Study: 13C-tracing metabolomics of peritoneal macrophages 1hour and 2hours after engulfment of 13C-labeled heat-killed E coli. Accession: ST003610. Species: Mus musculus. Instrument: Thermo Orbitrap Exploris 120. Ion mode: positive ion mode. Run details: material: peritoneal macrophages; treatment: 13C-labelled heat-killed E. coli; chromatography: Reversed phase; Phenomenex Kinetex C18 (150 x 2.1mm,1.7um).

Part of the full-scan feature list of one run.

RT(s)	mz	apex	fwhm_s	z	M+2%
35	598.837	2.6e5	1	-	-
35	85.651	2.4e5	1	-	-
35	839.340	2.4e5	1	-	-
35	828.807	2.4e5	1	-	-
35	847.327	2.3e5	1	-	-
35	760.819	2.2e5	1	-	-
35	794.812	2.2e5	1	-	-
35	616.856	2.0e5	1	-	-
35	326.887	2.0e5	1	-	-
35	802.799	1.9e5	1	-	-
35	692.832	1.8e5	1	-	-
35	601.384	1.8e5	1	-	-
35	873.334	1.8e5	1	-	-
35	559.020	1.5e5	1	-	-
35	189.135	1.4e5	3	-	-
35	301.075	1.3e5	2	-	-
35	767.843	1.3e5	1	-	-
35	707.842	1.3e5	1	-	-
35	198.190	9.9e4	1	-	-
35	539.978	9.4e4	1	-	-
35	312.911	9.4e4	1	-	-
35	260.197	8.5e4	1	-	-
35	576.845	8.1e4	1	-	-
35	185.115	6.8e4	2	-	-
35	207.051	6.4e4	1	-	-
35	911.803	6.1e4	1	-	-
35	290.146	5.8e4	2	-	-
35	374.882	5.1e4	1	-	-
36	144.063	6.4e5	1	-	-
36	258.899	5.3e5	1	-	-
36	394.874	3.8e5	1	-	-
36	425.215	3.3e5	2	-	-
36	122.925	3.0e5	1	-	-
36	123.594	2.8e5	2	-	-
36	246.181	2.4e5	2	-	-
36	441.188	1.2e5	2	-	-
36	365.193	1.2e5	2	-	-
36	193.131	7.1e4	2	-	-
36	268.163	6.8e4	1	-	-
36	173.078	6.0e4	3	-	-
36	555.020	8.7e5	1	-	-
36	277.062	7.5e5	2	-	-
36	623.007	7.4e5	1	-	-
36	122.081	7.0e5	1	-	-
36	299.044	6.3e5	1	-	-
36	690.995	5.7e5	1	-	-
36	758.982	4.1e5	1	-	-
36	140.068	1.5e5	4	-	-
36	303.178	5.8e4	3	-	-
36	150.014	6.7e5	1	-	-
36	177.025	6.4e5	1	-	-
36	164.008	4.9e5	1	-	-
36	185.990	3.8e5	1	-	-
36	420.885	2.9e5	1	-	-
36	207.972	2.8e5	1	-	-
36	193.082	2.8e5	1	-	-
36	352.898	2.3e5	1	-	-
36	181.038	2.2e5	1	-	-
36	163.071	1.9e5	1	-	-
36	260.172	1.7e5	2	-	-
36	215.064	1.5e5	1	-	-
36	241.031	1.4e5	1	-	-
36	76.039	1.4e5	2	-	-
36	305.001	1.4e5	1	-	-
36	220.093	1.3e5	1	-	-
36	237.974	1.2e5	1	-	-
36	240.103	1.2e5	1	-	-
36	240.106	8.7e4	1	-	-
36	133.061	7.8e5	1	-	-
36	178.009	5.5e5	2	1	15
36	155.043	5.0e5	1	-	-
36	152.093	4.9e5	1	-	-
36	206.055	4.0e5	1	-	-
36	207.098	3.9e5	1	-	-
36	403.029	3.1e5	1	-	-
36	234.108	2.9e5	1	-	-
36	341.028	2.9e5	1	-	-
36	137.074	2.8e5	1	-	-
36	182.022	2.4e5	1	-	-
36	142.026	2.2e5	1	-	-
36	204.098	1.9e5	1	-	-
36	174.075	1.9e5	1	-	-
36	151.048	1.6e5	1	-	-
36	109.060	1.6e5	1	-	-
36	217.082	1.5e5	1	-	-
36	274.990	1.4e5	2	-	-
36	408.085	1.4e5	1	-	-
36	207.014	1.4e5	1	-	-
36	214.969	1.4e5	2	-	-
36	381.047	1.3e5	1	-	-
36	398.987	1.3e5	1	-	-
36	256.090	1.3e5	1	-	-
36	152.032	1.2e5	1	-	-
36	196.057	1.2e5	1	-	-
36	460.987	1.1e5	1	-	-
36	226.080	1.1e5	2	-	-
36	275.135	1.0e5	1	-	-
36	88.039	9.0e4	1	-	-
36	204.004	8.2e4	1	-	-
36	343.026	7.6e4	3	-	-
36	221.077	7.3e4	1	-	-
36	269.973	7.2e4	1	-	-
36	240.096	7.0e4	2	-	-
36	244.871	5.7e4	2	-	-
37	130.050	8.8e5	2	-	-
37	104.071	7.8e5	1	-	-
37	108.084	7.6e5	1	-	-
37	138.058	6.3e5	1	-	-
37	289.945	4.5e5	1	-	-
37	93.065	3.3e5	1	-	-
37	253.008	2.5e5	2	-	-
37	106.078	2.5e5	1	-	-
37	227.944	2.3e5	1	-	-
37	185.960	2.3e5	1	-	-
37	285.903	2.1e5	1	-	-
37	124.079	2.0e5	1	-	-
37	297.968	1.9e5	1	-	-
37	314.779	1.7e5	2	-	-
37	218.113	1.7e5	2	-	-
37	176.103	1.6e5	1	-	-
37	274.187	1.6e5	2	-	-
37	102.055	1.3e5	2	-	-
37	347.903	1.3e5	1	-	-
37	409.904	1.3e5	1	-	-
37	287.900	1.2e5	1	-	-
37	135.067	1.2e5	1	-	-
37	229.079	1.2e5	1	-	-
37	192.987	1.0e5	2	-	-
37	345.859	8.3e4	1	-	-
37	301.981	8.2e4	1	-	-
37	214.051	8.0e4	2	-	-
37	356.777	8.0e4	2	-	-
37	235.967	7.3e4	1	-	-
37	198.085	7.0e4	1	-	-
37	343.862	7.0e4	1	-	-
37	296.983	6.9e4	1	-	-
37	229.942	6.9e4	1	-	-
37	269.040	6.2e4	2	-	-
37	369.885	5.1e4	1	-	-
37	501.006	5.1e4	2	-	-
37	84.044	4.7e4	3	-	-
37	262.907	8.1e5	3	-	-
37	153.077	7.0e5	2	-	-
37	192.024	6.9e5	1	1	11
37	180.904	5.6e5	3	-	-
37	151.071	5.2e5	2	-	-
37	280.847	3.8e5	2	-	-
37	256.821	3.8e5	2	-	-
37	214.006	2.9e5	1	-	-
37	254.824	2.7e5	2	-	-
37	282.844	2.5e5	2	-	-
37	164.029	2.4e5	2	-	-
37	342.847	2.0e5	2	-	-
37	196.865	2.0e5	2	-	-
37	311.983	2.0e5	2	-	-
37	258.818	1.8e5	2	-	-
37	238.863	1.8e5	2	-	-
37	140.904	1.7e5	2	-	-
37	271.965	1.7e5	1	-	-
37	258.865	1.5e5	2	-	-
37	338.806	1.5e5	2	-	-
37	197.041	1.4e5	2	-	-
37	333.965	1.4e5	1	-	-
37	248.124	1.3e5	2	-	-
37	195.034	1.2e5	1	-	-
37	398.762	1.2e5	2	-	-
37	372.738	1.1e5	2	-	-
37	296.821	1.1e5	2	-	-
37	316.776	1.1e5	2	-	-
37	298.818	9.8e4	2	-	-
37	87.044	9.7e4	1	-	-
37	400.806	8.9e4	2	-	-
37	249.983	8.0e4	2	-	-
37	305.919	7.9e4	1	-	-
37	219.023	7.5e4	1	-	-
37	240.860	7.3e4	2	-	-
37	200.859	6.9e4	2	-	-
37	300.863	5.9e4	2	-	-
37	168.043	5.8e4	1	-	-
37	86.060	5.8e4	1	-	-
37	283.988	5.8e4	1	-	-
37	431.942	5.7e4	1	-	-
37	229.980	5.7e4	1	-	-
37	186.131	5.0e4	3	-	-
37	302.829	5.0e4	2	-	-
37	314.993	4.6e4	1	-	-
37	222.889	7.1e5	2	-	-
37	114.066	5.9e5	1	-	-
37	323.011	3.9e5	2	1	-
37	205.068	3.3e5	2	-	-
37	82.945	3.2e5	2	-	-
37	177.087	2.7e5	2	-	-
37	235.092	2.4e5	2	-	-
37	138.907	2.3e5	2	-	-
37	320.866	2.1e5	2	-	-
37	158.922	2.0e5	3	-	-
37	198.862	1.9e5	2	-	-
37	382.866	1.6e5	3	-	-
37	340.803	1.5e5	2	-	-
37	278.881	1.5e5	3	-	-
37	199.069	1.3e5	1	-	-
37	248.197	1.2e5	1	-	-
37	370.072	1.2e5	2	-	-
37	318.970	1.2e5	2	-	-
37	257.074	1.1e5	2	-	-
37	396.764	9.0e4	2	-	-
37	260.862	8.7e4	2	-	-
37	98.919	8.2e4	2	-	-
37	456.720	7.9e4	2	-	-
37	290.001	7.9e4	1	-	-
37	545.219	6.8e4	2	-	-
37	207.998	6.5e4	1	-	-
37	221.051	6.4e4	1	-	-
37	376.928	6.2e4	1	-	-
37	187.071	5.7e4	2	-	-
37	308.098	5.3e4	2	-	-
37	140.011	5.2e4	6	-	-
37	262.103	5.2e4	2	-	-
37	69.045	5.1e4	3	-	-
37	124.938	4.9e4	3	-	-
37	458.765	4.8e4	2	-	-
37	102.092	4.6e4	3	-	-
37	342.800	4.6e4	2	-	-
37	249.156	5.7e5	1	-	-
37	348.090	3.1e5	2	1	-
37	74.060	2.8e5	1	-	-
37	224.886	2.4e5	2	-	-
37	96.922	2.4e5	2	-	-
37	284.889	2.2e5	3	-	-
37	326.108	1.9e5	2	-	-
37	219.027	1.5e5	2	-	-
37	221.113	1.1e5	1	-	-
37	546.203	9.6e4	2	-	-
37	380.970	9.0e4	1	-	-
37	101.096	8.9e4	3	-	-
37	377.146	8.8e4	2	-	-
37	136.048	7.6e4	1	-	-
37	370.175	7.3e4	1	-	-
37	290.087	7.1e4	2	-	-
37	365.105	6.8e4	2	-	-
37	320.967	6.4e4	1	-	-
37	378.925	6.3e4	1	-	-
37	219.047	5.4e4	2	-	-
37	318.821	4.8e4	2	-	-
37	316.824	4.8e4	2	-	-
38	125.037	2.0e5	1	-	-
38	212.043	1.5e5	2	-	-
38	568.185	1.1e5	2	-	-
38	276.119	1.1e5	1	-	-
38	165.991	9.6e4	1	-	-
38	240.925	8.7e4	4	-	-
38	154.059	8.2e4	1	-	-
38	404.848	7.4e4	2	-	-
38	358.821	5.1e4	2	-	-
38	216.015	5.0e4	2	-	-
38	146.118	3.1e5	1	-	-
38	161.092	3.1e5	1	-	-
38	255.145	1.8e5	1	-	-
38	219.098	1.8e5	1	-	-
38	249.108	1.7e5	1	-	-
38	332.095	9.9e4	2	-	-
38	155.592	8.1e4	1	-	-
38	213.085	7.4e4	1	-	-
38	183.074	6.7e4	1	-	-
38	205.082	6.4e4	2	-	-
38	271.090	6.1e4	1	-	-
38	460.252	5.9e4	1	-	-
38	310.113	5.5e4	1	-	-
38	384.150	5.0e4	1	-	-
38	509.932	4.9e4	1	-	-
38	117.074	3.7e5	1	-	-
38	119.081	2.2e5	1	-	-
38	120.084	2.0e5	1	-	-
38	191.103	1.9e5	1	-	-
38	406.132	9.6e4	2	-	-
38	277.103	8.8e4	1	-	-
38	332.562	7.4e4	1	-	-
38	201.087	6.5e4	2	-	-
38	70.065	5.6e4	1	-	-
38	582.061	5.3e4	4	-	-
39	244.093	2.0e5	1	-	-
39	389.973	2.0e5	2	-	-
39	135.084	1.9e5	1	-	-
39	347.025	1.6e5	1	-	-
39	325.043	1.5e5	1	-	-
39	282.179	1.1e5	1	-	-
39	173.092	7.6e4	2	-	-
39	244.079	7.0e4	1	-	-
39	238.928	6.5e4	10	-	-
39	348.070	9.4e5	1	1	-
39	130.602	8.7e5	1	-	-
39	338.182	5.4e5	1	1	-
39	230.096	4.7e5	1	1	-
39	367.991	4.7e5	2	-	-
39	260.197	4.6e5	2	1	-
39	370.052	2.5e5	1	-	-
39	337.062	2.3e5	2	-	-
39	169.595	2.1e5	1	-	-
39	119.086	1.9e5	2	-	-
39	208.982	1.6e5	2	-	-
39	131.104	1.2e5	1	-	-
39	112.051	1.1e5	2	-	-
39	217.118	1.0e5	1	-	-
39	170.096	9.4e4	4	-	-
39	232.129	8.7e4	2	-	-
39	230.964	8.1e4	2	-	-
39	461.715	7.9e4	1	-	-
39	227.124	7.2e4	1	-	-
39	392.034	7.0e4	1	-	-
39	359.044	7.0e4	2	-	-
39	457.021	5.3e4	3	-	-
39	247.042	7.8e5	1	-	-
39	205.118	4.1e5	1	-	-
39	324.059	3.3e5	2	-	-
39	386.047	3.0e5	1	-	-
39	274.187	2.6e5	1	-	-
39	349.054	2.1e5	1	-	-
39	346.041	1.2e5	3	-	-
39	371.036	1.1e5	1	-	-
39	263.016	9.1e4	2	-	-
39	304.161	4.8e4	1	-	-
39	144.605	4.5e5	1	-	-
39	187.108	3.7e5	1	-	-
39	271.153	1.7e5	1	-	-
39	287.117	9.3e4	1	-	-
39	282.120	7.7e4	1	-	-
39	162.076	6.1e4	2	-	-
39	227.100	5.3e4	1	-	-
40	123.103	9.2e5	1	-	-
40	330.073	7.6e5	1	1	-
40	288.203	6.7e5	2	1	-
40	219.134	6.5e5	1	1	-
40	413.746	5.4e5	1	-	-
40	175.108	4.8e5	1	-	-
40	246.145	3.3e5	1	-	-
40	188.107	2.9e5	1	-	-
40	384.772	2.9e5	1	-	-
40	770.734	2.7e5	1	-	-
40	294.181	2.7e5	1	-	-
40	533.663	2.5e5	1	-	-
40	247.129	2.5e5	1	-	-
40	383.712	2.4e5	1	-	-
40	256.850	2.4e5	1	3	-
40	161.597	2.2e5	1	-	-
40	243.183	2.2e5	1	-	-
40	770.567	2.1e5	1	3	-
40	667.078	2.0e5	1	-	-
40	202.180	2.0e5	1	-	-
40	307.083	2.0e5	1	-	-
40	473.266	1.9e5	1	-	-
40	660.917	1.9e5	1	-	-
40	606.546	1.9e5	1	-	-
40	148.096	1.9e5	1	-	-
40	660.773	1.9e5	1	-	-
40	533.863	1.7e5	1	-	-
40	374.707	1.7e5	1	-	-
40	485.237	1.6e5	1	-	-
40	606.296	1.6e5	1	-	-
40	436.243	1.5e5	1	-	-
40	359.204	1.4e5	1	-	-
40	534.064	1.4e5	1	-	-
40	485.639	1.3e5	1	-	-
40	169.036	1.2e5	1	-	-
40	666.827	1.2e5	1	2	-
40	494.258	1.2e5	1	-	-
40	152.076	1.2e5	2	-	-
40	766.417	1.1e5	1	-	-
40	488.242	1.0e5	1	-	-
40	757.412	1.0e5	1	-	-
40	661.059	9.8e4	1	-	-
40	526.361	8.7e4	1	-	-
40	310.176	8.7e4	2	-	-
40	296.124	7.1e4	1	-	-
40	435.741	6.9e4	1	-	-
40	241.116	5.9e4	1	-	-
40	639.058	5.5e4	1	-	-
40	272.172	5.0e4	2	-	-
40	197.090	4.8e4	1	-	-
40	346.047	4.8e4	1	-	-
40	269.161	5.6e5	1	1	-
40	248.149	5.4e5	1	-	-
40	189.123	5.1e5	1	1	-
40	291.070	4.6e5	1	1	-
40	102.128	4.2e5	2	-	-
40	165.055	2.8e5	1	-	-
40	269.113	2.8e5	1	-	-
40	269.088	2.6e5	1	-	-
40	159.028	2.5e5	2	-	-
40	153.041	2.3e5	1	-	-
40	310.140	2.3e5	1	-	-
40	194.118	2.3e5	1	-	-
40	322.187	2.1e5	1	-	-
40	260.160	2.1e5	1	-	-
40	233.150	2.1e5	1	-	-
40	261.144	2.1e5	1	-	-
40	307.044	2.1e5	1	-	-
40	191.111	2.1e5	1	-	-
40	119.090	1.8e5	2	-	-
40	268.104	1.7e5	1	-	-
40	771.068	1.4e5	1	-	-
